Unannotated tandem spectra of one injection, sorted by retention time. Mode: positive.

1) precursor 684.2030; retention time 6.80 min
147.0629 0.075 / 207.0316 0.116 / 221.0834 0.184 / 266.9983 0.065 / 281.0511 0.108 / 341.0199 0.188 / 342.0170 0.052 / 355.0700 0.332 / 356.0690 0.061 / 429.0434 0.047 / 429.0877 1.000 / 430.0865 0.042 / 617.2531 0.057 / 684.2067 0.208

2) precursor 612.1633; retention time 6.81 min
223.0633 0.171 / 281.0515 0.381 / 297.0828 0.710 / 298.0769 0.077 / 299.0629 0.172 / 355.0691 1.000 / 371.1008 0.332 / 373.0828 0.190 / 595.1372 0.447 / 612.1617 0.517

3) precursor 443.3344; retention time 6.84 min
402.1628 0.104 / 443.3383 1.000

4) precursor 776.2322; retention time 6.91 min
223.0672 0.067 / 266.9993 0.085 / 281.0513 0.495 / 297.0839 0.169 / 298.0813 0.135 / 341.0183 0.146 / 355.0713 0.515 / 371.1023 1.000 / 372.0977 0.196 / 415.0405 0.112 / 429.0905 0.444 / 445.1194 0.569 / 503.1060 0.375 / 504.1094 0.067

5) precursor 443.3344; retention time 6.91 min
261.1295 1.000 / 261.2037 0.041

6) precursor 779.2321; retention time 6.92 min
357.0667 0.260 / 359.0248 0.076 / 371.1020 0.086 / 372.0979 0.137 / 373.0990 0.391 / 374.0999 0.142 / 390.1135 0.084 / 431.0869 0.207 / 447.1181 0.117 / 448.1208 0.252 / 506.1031 0.180 / 637.0909 0.070 / 744.1976 0.108 / 779.2311 1.000

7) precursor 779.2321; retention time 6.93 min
73.0463 0.732 / 74.0501 0.226 / 149.0448 0.270 / 223.0643 0.442 / 266.9983 0.421 / 267.9995 1.000 / 268.9969 0.466 / 269.9968 0.236 / 284.0497 0.636 / 341.0185 0.715 / 343.0162 0.373 / 355.0677 0.611 / 356.0705 0.470 / 358.0713 0.232

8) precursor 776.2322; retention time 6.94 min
147.0643 0.049 / 167.0533 0.045 / 223.0638 0.157 / 266.9998 0.106 / 281.0513 0.318 / 297.0824 0.229 / 341.0164 0.048 / 355.0695 0.582 / 371.1008 1.000 / 429.0885 0.468 / 445.1203 0.439 / 503.1058 0.248 / 519.1408 0.077

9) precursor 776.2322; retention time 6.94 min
73.0463 0.578 / 147.0651 0.213 / 149.0430 0.048 / 205.0150 0.048 / 207.0326 0.123 / 223.0626 0.312 / 266.9997 0.819 / 281.0523 0.799 / 326.9673 0.058 / 341.0182 0.560 / 355.0714 1.000 / 356.0680 0.068 / 372.0979 0.047 / 429.0875 0.101

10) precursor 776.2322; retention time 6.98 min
192.0309 0.041 / 281.0512 0.346 / 295.1073 0.110 / 300.8078 0.108 / 341.0189 0.130 / 355.0714 0.331 / 356.0741 0.056 / 371.1010 1.000 / 371.7960 0.063 / 429.0888 0.320 / 445.1210 0.458 / 445.3579 0.076 / 503.1108 0.115 / 519.1380 0.528

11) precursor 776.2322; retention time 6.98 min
73.0470 1.000 / 88.0764 0.234 / 147.0649 0.153 / 207.0314 0.217 / 267.0003 0.209 / 281.0510 0.103 / 329.9278 0.079 / 341.0162 0.341 / 342.0238 0.078 / 355.0729 0.532 / 355.3772 0.079 / 356.0703 0.402 / 371.1028 0.191 / 401.9846 0.092

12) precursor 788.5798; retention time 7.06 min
60.0441 0.500 / 102.0905 1.000 / 704.4503 0.047 / 788.5842 0.203

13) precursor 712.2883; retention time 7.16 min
73.0465 0.877 / 193.0152 0.636 / 207.0338 0.233 / 223.0614 0.720 / 235.0657 0.222 / 253.0197 0.468 / 267.0020 0.896 / 267.0338 0.728 / 281.0494 0.457 / 307.1567 1.000 / 327.0020 0.237 / 341.0156 0.299 / 355.0711 0.887 / 383.0998 0.225

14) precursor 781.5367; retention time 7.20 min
101.0700 1.000 / 101.1177 0.042 / 102.0902 0.090 / 186.2210 0.043 / 681.4766 0.118 / 781.5358 0.518

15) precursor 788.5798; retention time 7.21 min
60.0440 0.244 / 102.0910 1.000 / 102.1287 0.083 / 788.5756 0.167

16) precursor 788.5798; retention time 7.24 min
60.0439 1.000 / 101.0690 0.103 / 102.0733 0.062 / 102.0911 0.270

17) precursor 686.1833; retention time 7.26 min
223.0632 0.197 / 266.9972 0.063 / 281.0519 0.110 / 297.0813 0.304 / 298.0802 0.090 / 355.0707 1.000 / 356.0749 0.088 / 371.0988 0.412 / 429.0903 0.109 / 445.1242 0.043 / 686.1843 0.398

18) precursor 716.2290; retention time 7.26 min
147.0642 0.170 / 221.0864 0.077 / 223.0657 0.136 / 237.0791 0.351 / 258.2806 0.062 / 263.2317 0.059 / 266.9991 0.206 / 281.0505 0.397 / 297.0816 0.299 / 355.0682 0.603 / 371.1031 1.000 / 372.3315 0.068 / 429.0872 0.744 / 445.1190 0.339

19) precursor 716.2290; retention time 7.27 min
73.0467 1.000 / 87.0440 0.083 / 119.0866 0.131 / 147.0649 0.274 / 221.0858 0.220 / 237.0783 0.539 / 266.9983 0.293 / 281.0509 0.408 / 311.0981 0.058 / 341.0193 0.916 / 342.0166 0.101 / 355.0717 0.451 / 356.0677 0.093 / 429.0859 0.099

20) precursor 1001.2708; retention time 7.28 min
281.0492 0.291 / 298.0804 0.423 / 299.0615 0.197 / 355.0653 0.364 / 371.0999 0.705 / 372.1006 0.329 / 415.0294 0.091 / 445.1177 0.589 / 503.1102 0.132 / 520.1419 0.223 / 596.1272 0.327 / 726.3228 0.125 / 994.5292 0.084 / 1001.2658 1.000

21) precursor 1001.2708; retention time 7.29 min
73.0455 0.152 / 208.2084 0.095 / 223.0639 0.092 / 281.0544 0.241 / 282.0538 0.085 / 341.0145 0.478 / 342.0208 0.122 / 355.0716 1.000 / 355.1240 0.060 / 356.0688 0.237 / 371.0917 0.082 / 429.0844 0.207

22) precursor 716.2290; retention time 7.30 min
73.0473 0.592 / 87.0420 0.174 / 207.0335 0.296 / 221.0850 0.479 / 223.0648 0.805 / 237.0798 0.692 / 266.0170 0.123 / 266.9998 0.773 / 281.0495 0.626 / 282.0558 0.186 / 297.0801 0.170 / 341.0190 0.918 / 342.0134 0.099 / 355.0698 1.000

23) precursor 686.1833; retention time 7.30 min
60.0441 0.130 / 73.0473 0.174 / 207.0306 0.177 / 223.0631 0.836 / 266.9937 0.172 / 281.0518 0.315 / 282.0483 0.143 / 297.0799 0.415 / 355.0719 1.000 / 356.0678 0.290 / 371.1035 0.681 / 429.0898 0.327 / 591.4949 0.077 / 686.1862 0.346

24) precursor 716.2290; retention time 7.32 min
60.0422 0.124 / 73.0464 0.939 / 88.0732 0.223 / 89.0581 0.249 / 147.0649 0.482 / 223.0612 0.377 / 237.0796 0.636 / 266.9982 0.397 / 281.0507 0.964 / 311.0963 0.344 / 341.0150 1.000 / 355.0716 0.201 / 356.0739 0.162 / 429.0926 0.228

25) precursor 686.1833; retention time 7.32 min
205.1079 0.119 / 207.0336 0.166 / 223.0606 0.065 / 281.0477 0.364 / 282.0493 0.157 / 297.0815 0.448 / 341.0121 0.060 / 355.0692 0.891 / 371.1007 1.000 / 372.8295 0.066 / 431.0782 0.101 / 531.4047 0.181 / 625.8560 0.078 / 686.1833 0.193

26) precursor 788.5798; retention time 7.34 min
60.0440 0.744 / 101.0707 0.185 / 102.0906 1.000 / 102.1266 0.042

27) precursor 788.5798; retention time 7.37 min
60.0442 0.547 / 102.0912 1.000 / 102.1406 0.060 / 788.5791 0.183

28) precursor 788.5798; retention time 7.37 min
60.0437 1.000 / 101.0721 0.113 / 102.0915 0.879

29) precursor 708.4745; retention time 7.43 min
60.0441 1.000 / 101.0693 0.142 / 102.0910 0.985 / 102.1299 0.048 / 327.1992 0.041

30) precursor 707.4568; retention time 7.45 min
59.0589 0.172 / 60.0429 0.075 / 91.0527 0.083 / 101.0713 1.000 / 102.0901 0.276 / 201.7987 0.048 / 269.7177 0.045 / 707.4566 0.388

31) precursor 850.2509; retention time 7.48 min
73.0470 0.465 / 73.9283 0.063 / 147.0665 0.123 / 186.2210 0.091 / 221.0851 0.061 / 223.0642 0.257 / 266.9994 0.251 / 281.0524 0.396 / 341.0193 0.652 / 355.0713 1.000 / 356.4333 0.042 / 429.0933 0.203

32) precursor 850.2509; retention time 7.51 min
73.0465 0.418 / 147.0633 0.124 / 149.0431 0.066 / 221.0823 0.065 / 223.0633 0.140 / 266.9994 0.198 / 281.0492 0.141 / 341.0181 0.639 / 355.0704 1.000 / 356.0728 0.042 / 400.9862 0.068 / 429.0867 0.146 / 589.4382 0.053

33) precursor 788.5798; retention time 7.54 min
60.0436 0.496 / 101.0695 0.146 / 102.0908 1.000 / 788.5820 0.140

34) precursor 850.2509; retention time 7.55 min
73.0459 0.773 / 147.0655 0.441 / 186.2216 0.417 / 222.0838 0.081 / 223.0625 0.476 / 250.9627 0.171 / 266.9983 1.000 / 281.0529 0.353 / 341.0184 0.770 / 353.7238 0.053 / 355.0690 0.615 / 429.0873 0.420 / 429.7795 0.064 / 447.0629 0.342

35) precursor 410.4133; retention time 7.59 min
57.0685 0.149 / 64.9773 0.056 / 133.0851 0.164 / 186.2222 1.000 / 187.2266 0.365

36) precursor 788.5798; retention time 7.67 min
60.0437 0.539 / 101.0692 0.054 / 102.0916 1.000 / 102.1313 0.046 / 788.5780 0.367

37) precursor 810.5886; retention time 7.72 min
60.0440 1.000 / 102.0909 0.435 / 682.2730 0.054 / 810.5914 0.943

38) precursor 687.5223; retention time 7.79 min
60.0437 1.000 / 101.0704 0.049 / 102.0913 0.233 / 152.1519 0.050 / 267.0007 0.054 / 400.9789 0.047 / 418.2470 0.043 / 474.3126 0.131 / 531.3808 0.053

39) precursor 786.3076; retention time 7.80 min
60.0430 0.610 / 73.0462 0.286 / 101.0780 0.286 / 102.0912 0.952 / 223.0636 0.439 / 307.1570 0.586 / 355.0716 1.000 / 371.1031 0.614 / 381.1746 0.747 / 429.0893 0.901 / 439.1603 0.346 / 445.1187 0.582 / 455.1977 0.610 / 513.1806 0.541

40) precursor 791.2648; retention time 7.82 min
60.0444 0.177 / 60.0846 0.011 / 266.9994 0.099 / 267.7235 0.017 / 269.0344 0.179 / 269.0679 0.024 / 269.9961 0.036 / 272.1033 0.021 / 285.0415 0.131 / 296.1784 0.049 / 343.3854 0.016 / 639.1885 0.026 / 791.2621 1.000

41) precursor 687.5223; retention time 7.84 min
59.0597 0.171 / 60.0430 0.376 / 88.0743 0.215 / 102.0915 0.845 / 102.1257 0.081 / 575.5060 0.265 / 575.7617 0.092 / 575.9741 0.056 / 586.1116 0.052 / 586.4341 0.065 / 587.4341 0.049 / 628.9729 0.053 / 641.3483 0.058 / 687.5182 1.000

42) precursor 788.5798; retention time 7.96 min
44.0495 0.046 / 60.0441 0.463 / 84.0539 0.045 / 88.0764 0.040 / 101.0695 0.046 / 102.0913 1.000 / 788.5762 0.267

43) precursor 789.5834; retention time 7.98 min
60.0436 1.000 / 61.0470 0.220 / 87.0421 0.121 / 88.0453 0.109 / 102.0907 0.274 / 281.0520 0.071 / 341.0143 0.165 / 355.0713 0.187

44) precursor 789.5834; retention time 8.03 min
60.0436 0.846 / 60.9311 0.040 / 61.0477 0.108 / 102.0915 1.000 / 103.0930 0.216 / 237.0791 0.098 / 371.1016 0.190 / 445.1167 0.123 / 503.1008 0.164 / 519.1409 0.085 / 741.1923 0.120 / 772.2043 0.086 / 789.5836 0.228

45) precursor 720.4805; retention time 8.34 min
60.0447 0.238 / 102.0911 1.000 / 142.0972 0.135 / 372.0374 0.052 / 720.4802 0.178

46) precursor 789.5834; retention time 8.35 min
60.0441 1.000 / 102.0903 0.216 / 103.0933 0.111

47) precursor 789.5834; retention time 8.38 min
60.0436 0.500 / 60.0587 0.089 / 61.0479 0.057 / 102.0908 1.000 / 103.0929 0.101 / 291.0271 0.083 / 371.0994 0.111 / 402.2820 0.047 / 445.0940 0.040 / 576.5057 0.085 / 789.5791 0.315

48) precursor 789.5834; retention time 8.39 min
60.0442 1.000 / 61.0476 0.107 / 102.0914 0.213 / 327.0959 0.084

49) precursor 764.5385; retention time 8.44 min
60.0437 0.258 / 101.0708 0.040 / 102.0911 1.000 / 764.5388 0.442

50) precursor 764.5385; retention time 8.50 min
60.0442 0.320 / 101.0708 0.047 / 102.0914 1.000 / 102.1321 0.057 / 764.5391 0.387

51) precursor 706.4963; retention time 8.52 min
44.0479 0.122 / 88.0752 0.074 / 551.3254 0.172 / 607.3931 0.444 / 608.3968 0.057 / 663.4554 1.000 / 663.5670 0.044 / 664.4609 0.074

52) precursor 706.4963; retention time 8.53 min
57.0693 0.144 / 109.0994 0.044 / 383.1429 0.085 / 439.2039 0.186 / 495.2661 1.000 / 496.2686 0.049 / 551.3281 0.463 / 607.3928 0.092

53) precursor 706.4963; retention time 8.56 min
577.3723 0.041 / 607.3878 0.054 / 663.4542 1.000 / 664.4565 0.115 / 706.4934 0.539

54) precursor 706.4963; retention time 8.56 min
44.0484 0.048 / 495.2665 0.065 / 551.3277 0.147 / 607.3912 0.281 / 663.4537 1.000 / 664.4601 0.075

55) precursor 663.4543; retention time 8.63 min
57.0697 0.063 / 147.1168 0.078 / 169.0248 0.047 / 383.1401 0.224 / 439.2026 0.304 / 440.2056 0.107 / 495.2669 1.000 / 496.2695 0.061 / 551.3297 0.141

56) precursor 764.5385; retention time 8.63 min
60.0443 0.325 / 101.0710 0.058 / 102.0913 1.000 / 764.5381 0.418

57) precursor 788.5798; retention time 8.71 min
60.0444 0.452 / 101.0701 0.046 / 102.0914 1.000 / 102.1384 0.041 / 788.5797 0.124

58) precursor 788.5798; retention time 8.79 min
60.0442 0.542 / 102.0913 1.000 / 788.5835 0.197

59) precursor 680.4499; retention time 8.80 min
60.0440 0.178 / 102.0910 1.000 / 680.4543 0.161

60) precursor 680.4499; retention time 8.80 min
60.0436 0.875 / 101.0695 0.048 / 102.0911 1.000

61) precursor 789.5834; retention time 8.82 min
60.0436 0.812 / 61.0453 0.119 / 88.0740 0.073 / 102.0910 1.000 / 103.0948 0.240 / 789.5835 0.435

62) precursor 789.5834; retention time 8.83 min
60.0435 0.713 / 61.0470 0.076 / 102.0905 1.000 / 103.0928 0.112 / 187.2253 0.051 / 491.3624 0.075 / 577.3731 0.068

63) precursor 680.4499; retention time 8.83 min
60.0437 0.677 / 102.0907 1.000 / 102.1396 0.041 / 467.3759 0.046 / 593.5941 0.057 / 663.4539 0.099 / 680.4469 0.175

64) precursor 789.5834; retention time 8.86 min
60.0439 0.400 / 102.0913 1.000 / 103.0938 0.224 / 187.2232 0.052 / 789.5808 0.381

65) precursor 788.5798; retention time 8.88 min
60.0440 0.400 / 102.0915 1.000 / 102.1293 0.055 / 788.5785 0.221

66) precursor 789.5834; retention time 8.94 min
60.0442 0.862 / 61.0468 0.099 / 102.0911 1.000 / 103.0939 0.171 / 133.0997 0.043

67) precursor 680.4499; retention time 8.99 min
60.0444 0.421 / 102.0914 1.000 / 102.1408 0.045 / 467.3760 0.047 / 680.4490 0.174

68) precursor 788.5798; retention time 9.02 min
60.0438 0.517 / 102.0911 1.000 / 788.5812 0.239

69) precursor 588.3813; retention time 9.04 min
56.0293 0.041 / 60.0443 1.000 / 102.0913 0.750 / 487.2916 0.072

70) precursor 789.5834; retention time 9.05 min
60.0438 0.416 / 61.0412 0.055 / 101.0710 0.043 / 102.0911 1.000 / 103.0953 0.156 / 789.5839 0.269

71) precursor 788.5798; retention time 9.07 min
60.0442 0.405 / 102.0912 1.000 / 103.0944 0.043 / 788.5789 0.288

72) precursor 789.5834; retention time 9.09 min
60.0442 0.552 / 61.0474 0.069 / 102.0909 1.000 / 103.0954 0.172 / 789.5837 0.274

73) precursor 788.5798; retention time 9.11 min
60.0440 0.313 / 102.0915 1.000 / 788.5800 0.238

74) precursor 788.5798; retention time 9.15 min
60.0442 0.474 / 102.0911 1.000 / 788.5778 0.184

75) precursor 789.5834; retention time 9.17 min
60.0440 1.000 / 60.0837 0.047 / 61.0476 0.338 / 102.0911 0.159 / 103.0932 0.070

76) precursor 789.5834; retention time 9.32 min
60.0438 0.395 / 102.0916 1.000 / 103.0929 0.100 / 789.5790 0.261

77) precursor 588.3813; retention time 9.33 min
60.0441 0.229 / 102.0914 1.000 / 102.1291 0.109 / 588.3824 0.119

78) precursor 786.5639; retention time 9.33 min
60.0444 0.759 / 101.0695 0.261 / 102.0910 1.000 / 310.0325 0.056 / 358.1830 0.057 / 613.4798 0.068 / 786.5630 0.397

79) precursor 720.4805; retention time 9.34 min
60.0438 0.258 / 102.0909 1.000 / 720.4832 0.114

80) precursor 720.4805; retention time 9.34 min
60.0439 1.000 / 101.0725 0.179 / 102.0912 0.543 / 103.0936 0.041 / 142.0979 0.063 / 431.0496 0.040 / 435.2681 0.045 / 593.9974 0.048

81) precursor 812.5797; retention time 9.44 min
60.0439 0.222 / 101.0696 0.153 / 102.0915 1.000 / 102.1266 0.049 / 812.5770 0.225

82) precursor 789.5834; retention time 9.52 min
42.0331 0.045 / 60.0437 1.000 / 61.0468 0.115 / 68.0565 0.046 / 85.1010 0.044 / 102.0913 0.229 / 103.0944 0.094

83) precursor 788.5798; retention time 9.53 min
60.0443 0.478 / 102.0915 1.000 / 788.5814 0.187

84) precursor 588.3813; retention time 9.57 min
60.0436 0.337 / 102.0740 0.144 / 102.0908 1.000 / 102.1376 0.068 / 588.3823 0.080

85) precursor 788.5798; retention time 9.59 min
60.0444 0.372 / 102.0915 1.000 / 788.5783 0.101

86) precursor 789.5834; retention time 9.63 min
60.0443 0.397 / 102.0913 1.000 / 103.0936 0.110 / 789.5850 0.277

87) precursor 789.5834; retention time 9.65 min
60.0438 0.717 / 61.0479 0.171 / 102.0911 1.000 / 103.0940 0.172 / 576.5018 0.049 / 789.5814 0.416

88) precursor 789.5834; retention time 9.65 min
60.0442 1.000 / 60.0832 0.043 / 61.0469 0.043 / 102.0912 0.829 / 103.0953 0.109

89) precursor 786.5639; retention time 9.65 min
60.0437 0.302 / 88.0765 0.047 / 102.0908 1.000 / 786.5605 0.138

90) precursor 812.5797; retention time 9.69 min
60.0439 0.533 / 101.0701 0.049 / 102.0910 1.000 / 812.5790 0.213

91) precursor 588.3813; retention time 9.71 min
60.0440 1.000 / 102.0914 0.973 / 102.1290 0.142 / 362.1570 0.045

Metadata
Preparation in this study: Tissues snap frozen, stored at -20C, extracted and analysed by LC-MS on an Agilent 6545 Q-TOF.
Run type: standard
Material: nortrilobolide
Project: Thapsia Chemical Defense
